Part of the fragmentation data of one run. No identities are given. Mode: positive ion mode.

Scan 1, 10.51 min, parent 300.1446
128.1120 (141) | 156.1846 (133) | 169.0548 (91) | 229.2024 (405) | 240.2678 (298) | 245.1111 (111) | 254.2070 (43) | 255.1628 (225) | 258.0613 (38) | 259.0505 (30) | 264.2096 (90) | 281.2698 (130) | 283.2597 (999) | 294.0719 (75)

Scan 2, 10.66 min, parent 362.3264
91.0325 (30) | 185.9809 (39) | 188.9557 (36) | 223.0956 (19) | 231.2289 (26) | 233.2662 (17) | 247.2993 (29) | 259.1092 (327) | 260.1159 (820) | 280.3469 (24) | 288.1057 (87) | 289.2219 (19) | 304.8783 (37) | 311.3734 (25) | 326.3730 (19) | 338.9500 (58) | 344.0734 (112) | 345.3692 (999)

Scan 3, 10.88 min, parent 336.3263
97.0881 (65) | 100.0838 (999) | 137.0379 (48) | 168.1386 (59) | 182.1472 (136) | 196.1428 (229) | 219.1834 (564) | 220.9520 (45) | 224.2118 (91) | 237.1591 (162) | 238.1790 (116) | 252.2744 (156) | 254.2535 (994) | 266.3287 (115) | 294.1876 (45) | 309.3843 (52) | 318.2365 (107) | 319.2558 (270)

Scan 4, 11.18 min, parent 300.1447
86.0661 (58) | 106.1336 (74) | 188.2000 (30) | 218.9643 (167) | 222.2137 (78) | 225.2082 (25) | 226.0648 (142) | 228.2659 (81) | 240.1113 (215) | 242.0608 (150) | 243.8778 (67) | 255.2806 (216) | 258.2988 (148) | 262.9098 (149) | 273.1310 (540) | 282.2662 (999) | 283.2896 (493)

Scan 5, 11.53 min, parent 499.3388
242.2074 (125) | 327.2735 (145) | 328.9590 (166) | 359.4120 (126) | 383.2990 (110) | 387.3326 (123) | 414.3333 (146) | 417.1880 (139) | 419.2029 (105) | 423.1829 (103) | 431.3012 (148) | 439.3325 (137) | 441.1771 (586) | 479.0453 (128) | 480.4853 (400) | 481.5347 (999) | 482.4568 (347) | 491.0577 (157)

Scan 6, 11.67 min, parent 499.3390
332.3304 (188) | 359.3323 (439) | 383.1491 (281) | 400.3315 (235) | 411.4353 (162) | 414.3351 (390) | 415.1016 (321) | 417.2279 (215) | 439.2881 (645) | 440.3232 (209) | 441.1780 (351) | 441.9155 (337) | 461.0590 (192) | 463.2611 (312) | 464.2897 (213) | 481.4110 (999) | 482.4897 (343) | 490.8449 (197)

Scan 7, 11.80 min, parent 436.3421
98.9843 (91) | 104.0701 (209) | 104.1026 (67) | 149.0234 (999) | 167.0348 (138) | 225.7380 (58) | 304.9531 (66) | 334.1134 (65)

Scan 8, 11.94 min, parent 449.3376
141.0897 (198) | 143.1717 (95) | 151.0852 (238) | 193.0905 (128) | 208.2085 (135) | 227.2222 (384) | 235.2731 (325) | 290.3591 (999) | 307.1746 (250) | 315.3468 (252) | 336.7000 (197) | 340.3583 (128) | 362.3524 (238) | 365.3902 (191) | 411.1573 (358) | 431.3735 (956) | 432.1682 (248) | 441.9663 (392)

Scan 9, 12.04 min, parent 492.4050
184.1377 (66) | 317.1864 (44) | 325.2886 (50) | 337.2619 (42) | 380.1573 (115) | 381.1412 (57) | 433.2593 (432) | 434.1277 (37) | 435.1323 (33) | 447.4254 (137) | 448.2186 (38) | 455.2806 (809) | 456.3275 (999) | 457.3336 (980) | 474.5636 (189) | 475.4021 (68) | 481.0698 (33) | 484.1795 (85)

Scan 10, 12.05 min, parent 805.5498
122.9890 (39) | 137.0567 (37) | 184.0736 (160) | 189.0169 (71) | 248.7552 (36) | 297.2167 (42) | 301.1438 (136) | 302.1451 (139) | 303.1473 (59) | 320.1274 (38) | 357.1515 (41) | 371.1574 (39) | 401.2527 (40) | 405.1684 (36) | 413.2665 (629) | 414.2703 (999) | 415.2739 (531) | 479.2635 (40)

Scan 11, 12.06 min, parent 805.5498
413.3221 (581) | 414.3173 (999) | 415.3038 (661) | 416.1530 (14) | 620.6649 (18) | 745.6787 (12) | 787.7613 (11)

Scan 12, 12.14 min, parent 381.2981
101.0088 (115) | 141.0851 (68) | 155.0253 (69) | 173.0896 (109) | 205.0988 (88) | 227.0894 (95) | 266.0693 (140) | 267.1933 (125) | 272.0417 (187) | 282.2386 (140) | 295.2578 (153) | 315.3207 (303) | 323.2358 (103) | 325.3279 (197) | 345.2385 (193) | 349.2891 (383) | 363.2953 (999) | 364.3621 (197)

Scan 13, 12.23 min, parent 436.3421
98.9834 (126) | 104.0706 (131) | 124.1503 (83) | 149.0236 (999) | 152.0902 (81) | 242.1327 (115) | 270.9772 (85) | 292.9709 (82) | 324.2296 (363) | 335.1796 (94) | 366.1830 (101) | 370.3229 (99) | 388.0974 (93)

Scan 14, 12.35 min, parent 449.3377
103.1104 (203) | 142.1653 (136) | 284.9380 (72) | 291.2987 (223) | 313.3174 (214) | 318.1657 (118) | 319.2045 (223) | 350.1675 (325) | 363.2516 (85) | 369.6709 (158) | 384.2623 (161) | 391.0466 (158) | 405.3285 (118) | 413.4083 (272) | 423.0373 (239) | 431.4846 (999) | 432.3311 (236) | 433.0973 (137)

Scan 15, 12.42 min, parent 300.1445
299.2513 (9) | 299.3145 (339) | 300.0447 (6) | 300.0887 (6) | 300.1451 (999) | 300.2155 (6) | 300.2691 (73) | 300.3092 (46)

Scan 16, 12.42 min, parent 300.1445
151.0708 (70) | 156.9322 (48) | 181.1732 (72) | 187.1843 (119) | 225.1779 (125) | 230.1671 (45) | 236.0667 (149) | 240.1436 (86) | 241.2028 (171) | 254.2529 (95) | 255.8136 (124) | 258.1407 (185) | 264.3268 (190) | 272.2619 (57) | 273.3139 (125) | 274.0335 (62) | 282.2452 (999) | 283.2799 (402)

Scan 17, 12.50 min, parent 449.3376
85.0628 (166) | 238.2601 (129) | 290.1939 (184) | 313.3563 (218) | 314.3795 (135) | 320.1699 (135) | 325.3593 (189) | 339.3057 (257) | 350.2608 (166) | 365.1990 (261) | 375.3861 (132) | 377.8607 (257) | 389.3209 (233) | 390.6561 (437) | 405.1483 (215) | 413.5019 (136) | 431.4342 (999) | 432.5080 (145)

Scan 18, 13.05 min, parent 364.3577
97.0839 (38) | 100.0490 (746) | 149.0620 (40) | 182.1419 (92) | 196.1386 (134) | 210.1393 (146) | 224.2328 (113) | 238.1444 (109) | 247.2101 (315) | 252.2729 (73) | 265.2537 (195) | 266.2382 (112) | 280.2817 (142) | 282.2538 (820) | 282.9420 (51) | 294.2970 (102) | 308.3054 (108) | 364.3586 (999)

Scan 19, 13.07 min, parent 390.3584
123.0146 (28) | 198.0068 (70) | 228.2483 (54) | 283.2523 (50) | 305.2940 (33) | 308.7515 (47) | 330.2569 (337) | 333.1660 (23) | 345.3811 (25) | 364.7617 (44) | 372.2845 (183) | 373.4285 (999)

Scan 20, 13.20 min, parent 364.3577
100.0526 (752) | 149.0180 (56) | 151.1451 (36) | 182.1066 (51) | 196.2214 (144) | 210.1432 (146) | 224.1212 (147) | 238.2022 (133) | 247.3029 (356) | 252.1794 (100) | 265.2871 (200) | 266.2898 (86) | 280.3332 (113) | 282.2654 (820) | 294.3159 (101) | 308.3840 (159) | 322.3994 (55) | 364.3604 (999)

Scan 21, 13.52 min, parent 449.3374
239.1602 (156) | 290.3372 (322) | 291.2088 (309) | 331.1026 (470) | 332.8605 (195) | 365.1743 (168) | 370.3173 (192) | 371.1790 (198) | 381.3304 (159) | 387.1498 (248) | 389.8042 (298) | 391.2398 (235) | 391.9653 (199) | 397.4007 (158) | 407.2253 (204) | 413.4546 (210) | 431.4619 (999) | 433.1871 (269)

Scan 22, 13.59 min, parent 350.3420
86.0473 (48) | 115.1034 (29) | 143.0540 (62) | 144.0763 (70) | 159.1189 (13) | 171.0558 (994) | 189.1246 (12) | 218.1021 (999) | 320.3509 (15) | 332.3437 (24)

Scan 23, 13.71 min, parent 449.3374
141.1201 (119) | 142.0764 (127) | 290.3313 (221) | 291.2318 (330) | 309.2668 (96) | 331.0104 (169) | 332.7054 (100) | 362.2476 (228) | 364.8895 (127) | 389.1263 (127) | 390.2126 (105) | 391.2651 (119) | 392.0392 (127) | 396.4272 (112) | 407.3521 (191) | 413.2471 (260) | 431.3689 (999) | 432.3264 (168)

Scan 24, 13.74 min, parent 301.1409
133.1776 (134) | 146.1431 (62) | 170.9872 (228) | 184.9108 (36) | 185.9835 (48) | 187.0925 (112) | 223.1890 (126) | 227.1744 (215) | 240.2697 (516) | 241.0938 (536) | 245.0306 (315) | 258.3016 (123) | 265.2906 (89) | 282.3331 (51) | 283.2177 (999) | 284.2609 (48) | 291.2257 (55)

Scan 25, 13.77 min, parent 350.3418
115.0837 (26) | 143.0297 (66) | 144.0314 (55) | 159.1535 (11) | 171.0749 (873) | 189.0995 (15) | 218.1266 (999) | 332.3416 (39)

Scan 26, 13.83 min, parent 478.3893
283.2349 (18) | 343.2874 (22) | 349.2121 (18) | 358.1750 (31) | 363.0778 (21) | 386.1665 (25) | 391.2172 (999) | 392.2471 (44) | 405.2932 (35) | 418.2780 (96) | 420.2351 (22) | 427.2892 (17) | 433.1765 (86) | 440.3986 (28) | 442.2056 (84) | 460.5324 (115) | 461.2769 (190) | 467.9153 (30)

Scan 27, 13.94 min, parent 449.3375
86.1226 (112) | 142.1273 (236) | 290.3060 (214) | 291.1960 (286) | 307.2238 (170) | 309.2133 (194) | 315.3604 (105) | 333.0441 (190) | 388.9168 (104) | 389.7919 (111) | 391.2752 (135) | 392.1999 (148) | 405.1732 (227) | 408.0257 (150) | 417.4441 (135) | 431.4197 (999) | 438.5098 (398) | 440.4329 (242)

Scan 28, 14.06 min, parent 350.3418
86.1147 (49) | 115.0430 (26) | 133.0773 (15) | 143.0742 (67) | 144.1271 (66) | 171.0742 (999) | 189.1961 (17) | 218.1519 (949) | 219.0083 (31) | 332.3483 (38)

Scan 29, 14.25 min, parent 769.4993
311.2906 (53) | 333.2653 (26) | 339.3137 (44) | 361.3400 (22) | 430.3600 (20) | 431.2581 (921) | 432.1851 (19) | 433.3146 (26) | 441.2924 (23) | 457.3679 (46) | 459.2760 (999) | 460.3070 (22) | 751.5120 (139)

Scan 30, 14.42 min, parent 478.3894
240.3009 (24) | 279.2896 (27) | 283.3377 (48) | 311.3606 (57) | 389.6750 (28) | 391.3343 (999) | 394.0955 (28) | 402.3500 (33) | 418.4779 (58) | 420.3410 (86) | 421.4236 (21) | 433.4222 (392) | 435.6909 (22) | 442.0987 (54) | 450.3421 (27) | 460.5281 (106) | 461.5541 (61) | 469.5430 (35)

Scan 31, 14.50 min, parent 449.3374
141.1508 (216) | 142.1349 (113) | 143.1642 (146) | 290.3406 (255) | 291.3081 (147) | 295.3374 (109) | 324.3873 (999) | 325.1096 (127) | 333.1971 (106) | 362.3358 (153) | 387.3942 (105) | 389.4383 (149) | 391.1521 (148) | 404.4731 (96) | 413.3596 (139) | 422.6925 (111) | 431.5043 (826) | 432.6830 (129)

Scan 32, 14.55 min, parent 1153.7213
520.6957 (215) | 527.5683 (211) | 697.6099 (228) | 818.7353 (302) | 827.6267 (317) | 849.6807 (278) | 884.5137 (281) | 992.0055 (331) | 1033.2203 (252) | 1037.3619 (211) | 1048.1139 (321) | 1051.8732 (209) | 1066.5791 (290) | 1093.5118 (373) | 1095.8905 (999) | 1117.7621 (579) | 1135.8385 (332) | 1153.7042 (480)

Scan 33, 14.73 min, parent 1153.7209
313.2869 (430) | 462.5309 (265) | 463.2885 (548) | 752.2664 (351) | 755.7791 (245) | 798.6857 (404) | 817.7004 (999) | 842.5572 (506) | 1001.6810 (290) | 1011.3321 (526) | 1021.2753 (332) | 1035.6680 (618) | 1066.7250 (722) | 1069.3710 (244) | 1072.1938 (338) | 1093.6803 (295) | 1109.8098 (344) | 1135.7183 (355)

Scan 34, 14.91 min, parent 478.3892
148.9610 (22) | 337.3192 (25) | 347.2629 (47) | 363.3242 (32) | 391.2543 (999) | 397.0244 (33) | 417.8162 (33) | 419.7409 (29) | 420.3638 (64) | 421.1249 (28) | 433.3267 (682) | 434.3713 (47) | 436.4339 (43) | 442.3399 (41) | 450.4592 (30) | 460.5126 (140) | 461.4320 (108) | 472.8628 (26)

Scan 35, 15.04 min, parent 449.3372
99.1132 (140) | 140.9718 (665) | 141.9310 (872) | 290.3277 (629) | 291.2276 (855) | 307.2659 (202) | 308.2250 (197) | 309.2359 (830) | 309.8625 (139) | 330.2890 (179) | 333.1440 (192) | 362.3721 (169) | 404.3669 (157) | 414.4089 (140) | 421.4930 (203) | 431.4273 (999) | 432.3454 (120) | 444.3328 (125)

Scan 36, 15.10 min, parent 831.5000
203.0174 (13) | 264.9634 (29) | 282.9661 (999) | 415.4011 (11) | 549.5432 (377) | 550.3962 (10) | 571.5516 (363) | 575.3640 (25) | 577.3801 (11) | 589.5423 (55) | 645.6862 (19) | 646.6114 (14) | 743.4978 (16) | 744.6328 (12) | 771.4958 (16) | 813.5168 (12)

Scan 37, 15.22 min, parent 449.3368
141.1328 (816) | 142.1814 (999) | 143.1800 (165) | 166.8657 (60) | 220.8945 (62) | 289.1252 (200) | 290.2084 (739) | 291.2446 (578) | 308.2233 (691) | 309.2400 (788) | 323.2277 (79) | 362.1343 (111) | 389.1429 (118) | 391.8384 (60) | 403.4426 (97) | 422.4134 (63) | 431.5063 (691) | 433.1912 (162)

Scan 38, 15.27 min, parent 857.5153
264.9973 (22) | 282.9891 (999) | 575.5431 (384) | 597.5246 (491) | 615.5627 (59) | 672.5690 (31) | 770.5672 (25) | 839.5762 (14)

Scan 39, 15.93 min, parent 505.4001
174.1864 (367) | 307.1149 (249) | 312.3689 (147) | 329.3743 (701) | 360.3019 (230) | 361.2909 (179) | 384.3678 (520) | 407.2721 (441) | 408.2823 (260) | 420.2043 (162) | 445.3607 (159) | 469.6762 (314) | 470.3495 (218) | 486.7755 (520) | 487.5128 (785) | 488.4128 (999) | 489.4690 (251) | 496.9616 (214)

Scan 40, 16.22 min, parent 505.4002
174.1415 (94) | 221.1505 (138) | 227.2777 (81) | 307.2737 (103) | 334.2906 (129) | 338.3077 (210) | 346.0509 (126) | 378.2142 (208) | 432.4841 (101) | 445.9937 (135) | 447.1324 (207) | 463.3784 (84) | 469.4455 (106) | 472.1214 (208) | 486.7224 (128) | 488.0869 (999) | 496.1176 (105) | 497.5247 (715)

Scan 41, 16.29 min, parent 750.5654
184.0472 (151) | 364.3917 (15) | 478.4227 (127) | 496.4171 (999) | 497.3104 (21) | 691.5051 (23) | 732.6105 (37)

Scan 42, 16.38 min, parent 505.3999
216.1451 (122) | 223.0121 (115) | 311.1928 (283) | 321.2451 (127) | 335.3445 (152) | 349.2164 (160) | 390.4236 (124) | 420.4427 (149) | 435.3223 (181) | 436.4606 (114) | 440.0169 (340) | 445.3942 (189) | 447.5115 (473) | 449.3417 (104) | 469.4350 (163) | 487.4422 (744) | 488.4845 (999) | 497.4739 (479)

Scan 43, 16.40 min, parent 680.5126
125.0000 (20) | 184.0736 (999) | 185.0772 (285) | 186.0779 (127)

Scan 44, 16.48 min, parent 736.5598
184.0609 (191) | 227.1748 (48) | 255.1754 (49) | 283.2877 (88) | 340.3677 (37) | 378.3192 (36) | 450.3566 (143) | 481.6839 (36) | 482.4391 (31) | 550.3705 (75) | 551.5389 (270) | 581.5464 (84) | 595.4792 (701) | 677.6838 (39) | 678.5841 (999) | 701.5961 (44) | 718.6078 (396) | 719.6345 (160)

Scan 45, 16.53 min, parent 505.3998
175.1060 (262) | 281.2359 (188) | 311.2060 (192) | 337.2735 (284) | 377.3447 (132) | 405.3370 (136) | 409.4324 (134) | 415.4096 (145) | 417.6909 (194) | 446.4051 (137) | 464.4175 (166) | 470.2931 (134) | 477.5752 (186) | 480.5442 (219) | 486.4793 (284) | 487.4579 (564) | 488.4171 (999) | 496.3855 (314)

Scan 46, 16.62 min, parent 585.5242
131.0605 (80) | 157.0232 (117) | 159.0408 (70) | 171.0534 (84) | 185.0612 (67) | 187.1003 (71) | 199.1673 (62) | 201.0952 (71) | 203.1217 (279) | 225.1656 (59) | 241.2301 (69) | 263.2452 (59) | 269.1947 (999) | 271.2506 (119) | 281.1623 (212) | 287.2717 (191) | 343.3612 (73) | 353.2823 (124)

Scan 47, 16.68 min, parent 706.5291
125.0001 (29) | 184.0737 (999) | 185.0773 (276) | 186.0780 (121)

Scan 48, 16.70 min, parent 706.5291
184.0087 (999) | 184.9990 (303) | 185.9902 (128)

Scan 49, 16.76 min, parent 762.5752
104.1000 (25) | 146.9806 (29) | 168.9553 (26) | 184.0736 (999) | 194.8391 (26) | 214.7549 (20) | 231.7673 (24) | 335.2645 (23) | 390.1772 (26) | 450.2957 (85) | 476.3157 (141) | 559.4585 (29) | 563.5058 (56) | 571.8820 (24) | 577.5160 (105) | 602.3151 (22) | 603.5282 (34) | 621.5480 (34)

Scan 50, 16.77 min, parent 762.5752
183.9714 (112) | 450.3869 (67) | 476.4156 (98) | 484.2781 (27) | 549.5576 (36) | 563.5339 (426) | 575.5242 (60) | 576.5747 (79) | 577.5536 (999) | 578.5479 (35) | 621.5567 (429) | 675.5353 (36) | 704.5350 (978) | 705.4740 (41) | 719.0601 (67) | 726.4484 (45) | 744.5836 (67) | 745.5404 (56)

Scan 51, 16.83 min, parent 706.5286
125.0000 (30) | 184.0737 (999) | 185.0772 (276) | 186.0780 (122)

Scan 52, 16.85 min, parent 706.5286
184.0644 (999) | 185.0642 (316) | 186.0495 (140)

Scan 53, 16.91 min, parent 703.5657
184.0898 (999) | 185.0688 (257) | 186.0267 (101) | 427.3417 (12) | 579.6998 (12) | 641.7347 (12) | 685.6378 (153)

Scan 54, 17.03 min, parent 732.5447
184.0671 (999) | 185.0223 (237) | 186.0083 (100) | 495.4655 (11)

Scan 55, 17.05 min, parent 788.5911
96.0114 (30) | 174.1044 (36) | 184.0737 (999) | 185.2035 (34) | 186.0781 (47) | 189.9536 (33) | 227.2008 (290) | 265.2542 (52) | 275.9218 (37) | 307.2646 (199) | 370.3532 (42) | 476.3151 (66) | 577.5217 (219) | 603.5316 (240) | 727.5239 (42)

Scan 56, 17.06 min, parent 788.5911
184.0143 (25) | 227.1288 (35) | 307.3435 (33) | 476.3818 (13) | 575.6684 (21) | 577.5992 (211) | 589.5786 (155) | 601.5035 (39) | 602.6077 (90) | 603.5984 (629) | 604.5167 (23) | 647.6148 (77) | 690.8478 (13) | 728.7435 (28) | 729.7491 (52) | 730.5850 (999) | 731.4597 (32) | 770.7516 (78)

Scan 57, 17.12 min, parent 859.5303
202.9854 (14) | 264.9722 (27) | 282.9662 (999) | 577.5773 (379) | 595.4373 (13) | 599.5642 (397) | 603.3719 (24) | 617.5780 (67)

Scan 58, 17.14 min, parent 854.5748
183.9415 (61) | 221.1860 (66) | 286.9659 (164) | 335.3707 (93) | 452.3829 (57) | 526.6863 (52) | 577.5386 (145) | 669.7307 (126) | 767.6079 (300) | 794.5729 (116) | 795.7080 (219) | 796.7689 (79) | 808.8679 (49) | 818.6189 (77) | 835.6732 (181) | 836.8153 (355) | 837.6848 (999) | 838.6346 (91)

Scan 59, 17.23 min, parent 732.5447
184.0177 (999) | 185.0014 (283) | 186.0128 (113) | 591.5204 (11)

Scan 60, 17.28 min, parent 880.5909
105.1453 (39) | 176.7966 (55) | 184.0736 (247) | 206.8365 (48) | 247.9700 (50) | 286.9911 (999) | 302.1784 (48) | 305.0027 (81) | 324.9602 (49) | 333.6966 (43) | 361.8762 (48) | 417.3832 (58) | 465.2353 (87) | 503.8105 (47) | 509.1986 (96) | 511.9709 (48) | 787.3035 (62) | 793.4764 (748)

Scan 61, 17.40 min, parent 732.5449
184.0193 (999) | 185.0254 (270) | 186.0361 (133)

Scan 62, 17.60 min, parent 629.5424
157.1176 (13) | 158.0785 (10) | 203.1496 (39) | 204.1153 (28) | 265.2395 (26) | 269.1228 (58) | 270.2180 (60) | 271.2084 (24) | 291.2416 (34) | 341.3097 (650) | 342.3414 (999) | 343.3298 (552) | 344.2969 (25) | 345.3196 (12) | 347.3320 (47) | 396.4880 (18) | 397.3598 (11) | 555.6570 (19)

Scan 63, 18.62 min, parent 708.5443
125.0000 (33) | 184.0737 (999) | 185.0773 (264) | 186.0780 (123) | 708.5419 (17)

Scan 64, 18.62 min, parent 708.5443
184.0594 (999) | 185.0454 (279) | 186.0550 (101)

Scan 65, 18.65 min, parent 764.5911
184.1036 (30) | 339.2709 (10) | 577.5576 (31) | 578.6186 (35) | 579.6018 (155) | 622.7037 (16) | 623.5750 (999) | 624.2810 (43) | 706.5618 (644) | 707.3114 (18) | 746.7106 (45)

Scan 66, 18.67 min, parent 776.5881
184.0580 (557) | 512.3499 (11) | 577.6025 (148) | 591.5783 (999) | 592.2567 (37) | 635.6505 (10)

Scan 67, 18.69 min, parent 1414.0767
706.6141 (646) | 707.6101 (999) | 708.5872 (540) | 709.2631 (30) | 720.6287 (92) | 721.6379 (145) | 722.6332 (87) | 792.7413 (11) | 889.6847 (32) | 890.6877 (55) | 891.8250 (41) | 1354.9899 (64)

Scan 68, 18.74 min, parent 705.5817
184.0904 (999) | 185.0892 (272) | 186.1011 (179) | 687.7016 (155)

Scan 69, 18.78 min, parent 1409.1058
685.6174 (21) | 703.6021 (580) | 704.6107 (44) | 705.7150 (56) | 706.6106 (677) | 717.6233 (24) | 720.6033 (94) | 830.6555 (14) | 886.6686 (25) | 887.8451 (32) | 889.5776 (999) | 890.3008 (36) | 1349.8888 (14)

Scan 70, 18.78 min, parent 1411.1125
686.7355 (19) | 703.6392 (304) | 704.6749 (579) | 705.7969 (326) | 706.6731 (334) | 707.6482 (615) | 708.6252 (417) | 718.7386 (24) | 720.7653 (57) | 721.6676 (77) | 722.8827 (33) | 811.7738 (36) | 887.6698 (18) | 889.6216 (466) | 890.6763 (999) | 891.6646 (784) | 892.6082 (19) | 1352.1956 (34)

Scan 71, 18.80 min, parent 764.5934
184.0615 (951) | 185.1407 (12) | 480.3871 (22) | 524.4402 (82) | 577.7438 (18) | 578.6456 (27) | 579.6224 (133) | 584.7228 (28) | 622.4816 (12) | 623.5887 (332) | 705.6863 (53) | 706.6142 (999) | 707.4567 (30) | 734.3726 (14) | 746.7486 (33) | 764.6005 (21)

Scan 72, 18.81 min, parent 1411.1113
704.8242 (27) | 706.0289 (70) | 706.6705 (926) | 707.6359 (999) | 708.5970 (55) | 709.7012 (17) | 720.7167 (137) | 721.6545 (141) | 722.6918 (11) | 791.8151 (15) | 792.7446 (19) | 830.8767 (12) | 889.7290 (62) | 890.7640 (62) | 891.7534 (49) | 892.7086 (33) | 1354.1841 (50)

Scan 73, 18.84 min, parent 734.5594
184.0417 (999) | 185.0315 (277) | 186.0001 (103)

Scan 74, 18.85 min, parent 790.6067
184.0616 (84) | 524.4676 (12) | 591.7025 (134) | 603.5983 (28) | 604.6520 (40) | 605.6232 (358) | 610.7661 (24) | 628.7055 (20) | 649.6009 (256) | 732.6013 (999) | 733.5720 (26)

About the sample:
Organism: Homo sapiens
Acquired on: LTQ Orbitrap Velos
Genotype: empty vector control
Strain: HEK293T cell line
Method: positive ion mode lipidomics, LC-MS/MS
Material: cultured cells (lipid extract)
Dataset: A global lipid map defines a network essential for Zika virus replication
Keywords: lipidomics, Zika virus
Accession: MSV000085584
